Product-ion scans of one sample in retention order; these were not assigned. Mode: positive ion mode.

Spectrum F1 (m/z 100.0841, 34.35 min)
70.005 999
71.079 128
80.955 41

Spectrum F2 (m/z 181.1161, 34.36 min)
70.041 48
121.109 46
125.067 495
135.082 70
137.033 47
152.078 47
153.099 999
154.101 79
163.130 226
164.039 48

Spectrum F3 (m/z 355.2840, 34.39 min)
109.146 114
127.153 805
137.093 84
155.164 999
156.132 77

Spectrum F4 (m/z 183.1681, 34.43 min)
69.986 41
127.138 130
139.171 54
155.149 999
156.114 59

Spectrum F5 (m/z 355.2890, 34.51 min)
109.109 102
127.122 795
128.088 40
137.123 105
155.147 999
156.040 55

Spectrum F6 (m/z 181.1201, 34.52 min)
70.101 46
125.094 528
135.111 83
136.999 54
153.107 999
154.087 90
163.102 305
164.067 51

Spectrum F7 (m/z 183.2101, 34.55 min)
70.029 57
127.060 117
138.175 883
139.148 98
155.188 999
156.121 85

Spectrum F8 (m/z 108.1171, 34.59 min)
66.942 43
79.999 644
81.028 999

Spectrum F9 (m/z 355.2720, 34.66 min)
109.062 120
127.118 827
137.177 115
155.164 999
156.113 58

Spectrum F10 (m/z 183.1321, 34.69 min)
70.103 57
127.159 130
138.152 901
139.154 45
155.133 999
156.141 45

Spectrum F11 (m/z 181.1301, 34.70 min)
69.959 45
125.046 537
135.018 71
136.078 41
137.053 45
152.079 41
153.103 999
154.090 103
163.050 257

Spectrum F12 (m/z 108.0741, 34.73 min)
52.932 89
79.991 623
81.026 999

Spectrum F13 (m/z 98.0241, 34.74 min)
51.850 82
56.794 999
70.025 355
81.322 201
93.006 91

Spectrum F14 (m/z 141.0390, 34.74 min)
94.982 498
97.935 299
108.946 387
110.058 105
110.981 999
111.994 147
112.999 606
121.018 570
123.134 151
126.950 262

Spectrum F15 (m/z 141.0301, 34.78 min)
84.058 612
94.980 390
109.042 443
110.964 999
112.011 290
113.025 542
120.997 728
122.144 800
123.111 166
127.029 289

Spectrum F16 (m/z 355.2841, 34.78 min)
109.095 80
127.104 743
137.180 75
155.107 999
155.968 104

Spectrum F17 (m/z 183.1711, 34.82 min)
70.079 51
127.114 140
138.167 918
139.132 55
155.131 999
156.153 80

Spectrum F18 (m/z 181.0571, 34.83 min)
70.019 52
121.126 62
125.122 561
135.087 97
153.084 999
153.929 54
163.068 340

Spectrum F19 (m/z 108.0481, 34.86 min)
52.927 85
67.023 43
80.049 999
89.993 50

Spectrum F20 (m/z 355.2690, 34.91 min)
109.072 113
127.102 805
128.096 44
137.127 141
155.121 999
156.062 100

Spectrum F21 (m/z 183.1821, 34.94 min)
70.005 46
127.096 130
138.173 918
139.164 66
155.131 999
156.139 82

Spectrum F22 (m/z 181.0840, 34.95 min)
70.084 65
97.079 41
121.080 48
125.091 500
135.138 66
137.056 50
153.076 999
154.030 74
163.072 323
163.996 43

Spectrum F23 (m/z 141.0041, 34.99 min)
94.961 337
108.977 426
110.090 209
110.966 957
112.072 261
113.020 470
120.958 539
122.088 999
123.085 188
126.932 267

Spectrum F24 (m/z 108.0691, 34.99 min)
52.854 163
79.390 141
80.050 999
81.021 902
92.036 47

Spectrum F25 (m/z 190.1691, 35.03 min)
57.946 435
100.064 71
112.126 65
130.066 87
154.074 69
161.086 51
162.141 196
163.115 368
172.029 999
172.969 134

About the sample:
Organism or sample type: Trichophyton erinacei
Instrument: Orbitrap Fusion
Sample: strain: IMI 101051; extract: HP-20 resin, acetone eluate; medium: Sabouraud dextrose broth; material: culture broth extract
Data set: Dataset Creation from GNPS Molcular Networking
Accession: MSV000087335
